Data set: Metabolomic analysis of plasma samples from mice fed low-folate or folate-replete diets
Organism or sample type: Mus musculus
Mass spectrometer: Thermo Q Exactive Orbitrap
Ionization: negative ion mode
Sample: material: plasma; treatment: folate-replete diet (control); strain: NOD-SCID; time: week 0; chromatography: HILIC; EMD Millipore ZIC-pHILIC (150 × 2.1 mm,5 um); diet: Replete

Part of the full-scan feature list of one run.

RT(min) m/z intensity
9.01 155.060 1.9e5
9.01 140.072 1.2e5
9.01 299.025 1.1e5
9.01 377.003 1.1e5
9.01 156.067 1.0e5
9.01 152.044 1.0e5
9.01 112.052 9.5e4
9.01 215.057 8.2e4
9.01 436.161 7.6e4
9.01 192.989 5.7e4
9.01 191.068 4.8e4
9.01 436.083 4.8e4
9.01 136.992 4.5e4
9.03 189.089 3.4e5
9.03 177.041 1.6e5
9.03 224.066 1.6e5
9.03 352.094 1.5e5
9.03 195.042 9.6e4
9.03 283.103 6.5e4
9.03 118.053 3.6e4
9.03 257.034 3.4e4
9.04 159.067 2.3e5
9.04 212.066 2.0e5
9.04 92.048 1.9e5
9.04 154.056 7.8e4
9.04 479.089 5.5e4
9.04 821.577 4.8e4
9.04 185.119 3.7e4
9.06 176.045 2.3e5
9.06 217.038 2.0e5
9.06 83.014 1.1e5
9.06 214.948 7.7e4
9.06 248.066 4.9e4
9.08 139.985 2.5e5
9.08 303.063 1.7e5
9.08 212.055 6.6e4
9.08 268.104 5.7e4
9.08 233.044 5.6e4
9.08 213.078 3.5e4
9.10 187.062 1.8e5
9.10 141.017 1.7e5
9.10 230.104 1.2e5
9.10 125.018 1.0e5
9.10 162.049 8.9e4
9.10 298.990 7.5e4
9.10 127.021 5.9e4
9.10 219.182 4.6e4
9.10 136.041 3.6e4
9.10 160.992 3.2e4
9.12 462.098 1.3e5
9.12 464.097 9.0e4
9.12 381.102 6.8e4
9.12 176.827 6.6e4
9.12 201.039 6.2e4
9.12 541.071 5.7e4
9.12 187.042 5.4e4
9.12 204.057 5.2e4
9.12 86.025 5.0e4
9.12 249.098 4.4e4
9.12 280.980 4.1e4
9.12 174.955 3.7e4
9.12 132.067 3.6e4
9.12 233.104 3.5e4
9.12 157.032 3.4e4
9.14 401.077 2.1e5
9.14 153.017 1.9e5
9.14 307.085 1.9e5
9.14 118.981 1.6e5
9.14 75.009 1.5e5
9.14 148.991 1.5e5
9.14 239.023 1.4e5
9.14 427.073 1.3e5
9.14 221.013 1.2e5
9.14 278.982 1.2e5
9.14 265.020 1.2e5
9.14 245.115 1.0e5
9.14 72.993 9.3e4
9.14 349.163 9.3e4
9.14 216.810 8.6e4
9.14 217.020 8.0e4
9.14 247.064 6.8e4
9.14 625.150 6.1e4
9.14 214.073 5.8e4
9.14 84.009 5.1e4
9.14 173.832 5.0e4
9.14 186.115 4.7e4
9.14 154.088 4.4e4
9.14 141.005 4.1e4
9.14 269.046 3.8e4
9.14 244.991 3.7e4
9.16 444.087 3.6e5
9.16 149.046 2.0e5
9.16 83.014 1.6e5
9.16 225.796 1.3e5
9.16 127.898 1.3e5
9.16 363.004 1.2e5
9.16 215.116 1.1e5
9.16 218.811 1.1e5
9.16 390.145 9.8e4
9.16 261.060 9.1e4
9.16 203.093 8.5e4
9.16 91.778 8.1e4
9.16 306.089 5.8e4
9.16 548.061 5.2e4
9.16 870.592 5.1e4
9.16 214.811 4.8e4
9.16 170.083 4.4e4
9.16 92.022 4.2e4
9.16 181.088 4.2e4
9.18 223.799 2.5e5
9.18 554.161 2.3e5
9.18 205.053 1.8e5
9.18 125.025 1.7e5
9.18 314.100 1.2e5
9.18 97.030 1.2e5
9.18 102.028 7.1e4
9.18 219.809 6.9e4
9.18 211.098 6.4e4
9.18 248.058 5.6e4
9.18 299.099 5.3e4
9.18 227.794 5.0e4
9.18 111.020 5.0e4
9.18 300.113 4.1e4
9.18 217.812 3.4e4
9.20 555.157 3.9e5
9.20 169.099 2.2e5
9.20 385.117 1.6e5
9.20 302.137 1.6e5
9.20 523.061 1.4e5
9.20 116.929 1.2e5
9.20 145.054 9.0e4
9.20 215.812 6.8e4
9.20 285.027 6.7e4
9.20 490.979 6.4e4
9.20 219.088 5.9e4
9.20 124.041 5.2e4
9.20 221.155 4.9e4
9.20 138.056 3.1e4
9.22 438.986 2.2e5
9.22 187.109 2.0e5
9.22 322.114 1.4e5
9.22 417.189 1.0e5
9.22 227.104 1.0e5
9.22 242.052 1.0e5
9.22 265.148 7.8e4
9.22 269.088 7.1e4
9.22 367.173 6.3e4
9.22 231.099 6.2e4
9.22 366.918 6.2e4
9.22 393.103 5.5e4
9.22 329.098 5.3e4
9.22 633.135 5.1e4
9.22 231.088 5.1e4
9.22 378.074 4.2e4
9.22 100.041 3.2e4
9.24 367.083 3.3e5
9.24 227.066 2.0e5
9.24 549.057 1.5e5
9.24 213.050 9.7e4
9.24 249.047 9.3e4
9.24 261.056 9.0e4
9.24 235.032 7.6e4
9.24 534.161 7.1e4
9.24 473.240 6.8e4
9.24 215.093 6.4e4
9.24 262.057 6.2e4
9.24 185.046 5.0e4
9.24 227.093 4.7e4
9.24 244.120 4.7e4
9.26 239.065 3.4e5
9.26 108.013 2.5e5
9.26 535.157 2.4e5
9.26 403.104 2.1e5
9.26 281.028 1.1e5
9.26 495.165 1.0e5
9.26 203.021 1.0e5
9.26 103.999 9.3e4
9.26 333.051 8.0e4
9.26 457.168 6.5e4
9.26 79.957 5.9e4
9.26 284.030 5.9e4
9.26 145.043 5.7e4
9.26 117.056 5.2e4
9.26 331.126 4.6e4
9.26 123.009 4.5e4
9.26 173.082 4.1e4
9.26 227.053 4.1e4
9.26 205.018 3.3e4
9.28 125.900 3.4e5
9.28 181.029 3.3e5
9.28 288.076 2.4e5
9.28 385.093 2.1e5
9.28 329.088 2.1e5
9.28 223.109 8.2e4
9.28 357.078 7.5e4
9.28 238.128 6.9e4
9.28 184.062 6.5e4
9.28 254.017 6.0e4
9.28 333.112 5.4e4
9.28 437.989 5.3e4
